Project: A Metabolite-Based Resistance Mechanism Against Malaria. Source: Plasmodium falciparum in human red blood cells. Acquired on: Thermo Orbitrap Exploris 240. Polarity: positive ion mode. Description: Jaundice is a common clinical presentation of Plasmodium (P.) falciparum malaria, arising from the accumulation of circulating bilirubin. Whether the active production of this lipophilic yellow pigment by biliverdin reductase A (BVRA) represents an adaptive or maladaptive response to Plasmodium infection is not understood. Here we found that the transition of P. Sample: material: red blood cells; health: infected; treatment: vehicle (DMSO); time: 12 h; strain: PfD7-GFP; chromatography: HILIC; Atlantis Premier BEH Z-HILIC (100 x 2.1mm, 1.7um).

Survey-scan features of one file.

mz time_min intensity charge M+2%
894.0534 15.55 2.1e5 - -
756.9014 15.55 1.3e5 - -
98.9613 15.55 8.6e4 - -
845.8311 15.55 8.1e4 - -
840.8880 15.57 2.5e5 - -
794.5256 15.57 1.9e5 - -
813.2668 15.57 1.2e5 - -
757.8503 15.57 1.1e5 - -
844.4948 15.58 4.4e5 - -
838.7753 15.58 4.0e5 - -
802.2081 15.58 2.0e5 - -
756.3500 15.58 1.7e5 - -
800.3646 15.58 1.5e5 - -
889.1750 15.58 1.4e5 - -
857.6694 15.58 1.3e5 - -
889.5867 15.60 4.2e5 - -
799.0521 15.60 2.5e5 - -
799.7864 15.60 2.0e5 - -
846.6068 15.60 2.0e5 - -
843.0537 15.60 1.9e5 - -
791.7854 15.60 1.2e5 - -
891.4678 15.61 2.8e5 - -
842.8315 15.61 2.3e5 - -
805.5285 15.61 2.2e5 - -
759.9478 15.61 2.0e5 - -
840.8336 15.61 1.9e5 - -
896.2895 15.61 1.5e5 - -
858.4494 15.61 1.5e5 - -
805.1524 15.61 9.9e4 - -
321.6997 15.63 2.8e5 - -
805.5825 15.63 2.8e5 - -
891.3536 15.63 2.1e5 - -
797.8414 15.63 2.0e5 - -
844.8849 15.63 1.7e5 - -
887.7031 15.63 1.6e5 - -
838.4987 15.63 1.4e5 - -
800.1549 15.64 3.6e5 - -
298.1867 15.64 2.4e5 - -
896.7604 15.64 2.4e5 - -
793.9973 15.64 2.3e5 - -
890.2350 15.64 2.1e5 - -
758.5504 15.64 1.7e5 - -
847.0512 15.64 1.6e5 - -
796.6841 15.66 3.0e5 - -
779.7907 15.66 2.0e5 - -
688.4558 15.66 2.0e5 - -
793.8927 15.66 1.7e5 - -
758.6508 15.66 1.6e5 - -
844.9962 15.66 1.5e5 - -
885.7986 15.66 1.5e5 - -
847.7744 15.66 1.1e5 - -
754.9488 15.67 2.8e5 - -
794.1564 15.67 2.7e5 - -
800.3127 15.67 2.6e5 - -
838.3864 15.67 1.8e5 - -
800.6306 15.67 1.8e5 - -
892.5289 15.67 1.6e5 - -
759.6517 15.69 3.3e5 2 -
890.0573 15.69 3.2e5 - -
721.5257 15.69 3.0e5 - -
802.4720 15.69 2.8e5 - -
845.4395 15.69 2.0e5 - -
886.5301 15.69 1.3e5 - -
844.5507 15.71 4.8e5 - -
843.2743 15.71 3.3e5 - -
893.9949 15.71 3.0e5 - -
794.2081 15.71 2.2e5 - -
756.3484 15.71 1.9e5 - -
888.5865 15.71 1.6e5 - -
849.4412 15.71 1.4e5 - -
896.5846 15.72 4.1e5 - -
839.7203 15.72 3.8e5 - -
798.6314 15.72 3.4e5 - -
837.5529 15.72 2.1e5 - -
487.2126 15.72 1.4e5 - -
886.4070 15.74 3.0e5 - -
846.3840 15.74 1.4e5 - -
846.7181 15.75 3.9e5 - -
893.5282 15.75 3.2e5 - -
759.8980 15.75 3.1e5 - -
857.7682 15.75 2.6e5 - -
798.8934 15.75 2.3e5 - -
723.0964 15.75 2.3e5 - -
759.7508 15.75 2.1e5 - -
889.2343 15.75 1.8e5 - -
892.2912 15.77 4.0e5 - -
890.1168 15.77 3.5e5 - -
802.2075 15.77 3.3e5 - -
842.8879 15.77 2.7e5 3 -
842.9438 15.77 2.5e5 - -
839.3888 15.77 2.3e5 2 -
797.6837 15.77 2.0e5 - -
779.8819 15.77 2.0e5 - -
896.8780 15.77 1.9e5 - -
199.1801 15.77 1.4e5 - -
759.2006 15.78 5.0e5 - -
797.7895 15.78 4.3e5 - -
891.4685 15.78 4.0e5 - -
839.6092 15.78 3.7e5 - -
844.8307 15.78 3.5e5 - -
858.2260 15.78 3.3e5 - -
839.1642 15.78 2.8e5 - -
847.9980 15.78 2.5e5 - -
795.4734 15.78 2.5e5 - -
837.0519 15.78 2.4e5 - -
893.7017 15.78 2.3e5 - -
843.1640 15.78 2.1e5 - -
889.4677 15.78 1.9e5 - -
840.1628 15.80 4.2e5 - -
857.2675 15.80 3.8e5 - -
802.4702 15.80 3.7e5 - -
798.5265 15.80 3.5e5 - -
887.6425 15.80 3.2e5 - -
893.8762 15.80 2.6e5 - -
888.9393 15.80 2.6e5 - -
896.3477 15.80 2.6e5 - -
98.9679 15.80 2.6e5 - -
755.0485 15.80 2.6e5 - -
886.3490 15.80 2.4e5 - -
850.5593 15.80 2.4e5 - -
636.1435 15.80 2.3e5 - -
760.0481 15.80 2.3e5 - -
98.9613 15.80 2.2e5 - -
896.2314 15.80 2.1e5 - -
98.9548 15.80 1.8e5 - -
723.1914 15.80 1.7e5 - -
503.3179 15.80 1.7e5 - -
845.7736 15.80 1.3e5 3 -
888.1140 15.81 5.1e5 1 -
846.9405 15.81 5.0e5 - -
888.2315 15.81 4.7e5 - -
799.0518 15.81 4.0e5 - -
842.8318 15.81 4.0e5 - -
794.6300 15.81 3.8e5 - -
794.9462 15.81 3.8e5 - -
837.2175 15.81 3.8e5 - -
721.0484 15.81 3.8e5 - -
795.3147 15.81 3.6e5 - -
794.4195 15.81 3.6e5 - -
838.0530 15.81 3.3e5 - -
723.3351 15.81 2.9e5 - -
890.1743 15.81 2.9e5 - -
798.6844 15.81 2.6e5 - -
800.5242 15.81 2.6e5 - -
850.1129 15.81 2.4e5 - -
888.8217 15.81 2.2e5 - -
886.8208 15.81 2.1e5 - -
801.4190 15.81 2.0e5 - -
307.0827 15.81 1.8e5 - -
837.3878 15.81 1.7e5 - -
68.2406 15.81 1.5e5 - -
93.4574 15.81 1.5e5 - -
884.9949 15.81 1.5e5 - -
802.2596 15.83 5.2e5 - -
721.4783 15.83 4.7e5 - -
842.7770 15.83 4.6e5 - -
839.1094 15.83 4.5e5 - -
779.6085 15.83 4.5e5 - -
756.5504 15.83 4.4e5 - -
891.2940 15.83 4.2e5 - -
857.5686 15.83 4.0e5 - -
794.9985 15.83 3.5e5 1 -
888.4648 15.83 3.4e5 - -
837.3300 15.83 3.2e5 - -
857.4678 15.83 3.0e5 - -
802.1544 15.83 2.9e5 - -
888.7034 15.83 2.8e5 - -
799.7346 15.83 2.7e5 - -
894.4077 15.83 2.6e5 - -
805.4751 15.83 2.6e5 - -
88.5679 15.83 2.4e5 - -
837.1620 15.83 2.3e5 2 -
723.3823 15.83 2.3e5 - -
98.9810 15.83 2.3e5 - -
188.1277 15.83 2.0e5 - -
849.0506 15.83 1.9e5 - -
98.9875 15.83 1.9e5 - -
796.7370 15.84 5.3e5 - -
796.1572 15.84 5.2e5 - -
890.3518 15.84 5.1e5 - -
840.8879 15.84 5.0e5 - -
841.9445 15.84 4.9e5 3 -
887.5259 15.84 4.7e5 - -
839.6641 15.84 4.6e5 - -
796.1045 15.84 4.4e5 - -
892.9975 15.84 4.4e5 - -
857.6685 15.84 4.1e5 - -
836.3297 15.84 3.3e5 - -
892.2334 15.84 3.0e5 - -
779.4266 15.84 2.9e5 - -
887.1713 15.84 2.7e5 - -
93.5006 15.84 2.5e5 - -
857.1677 15.84 2.4e5 - -
885.7429 15.84 2.3e5 - -
793.0496 15.84 2.3e5 - -
793.8391 15.84 2.1e5 - -
793.7872 15.84 2.0e5 - -
896.9383 15.84 1.5e5 - -
340.0802 15.86 5.6e5 - -
794.2079 15.86 5.1e5 - -
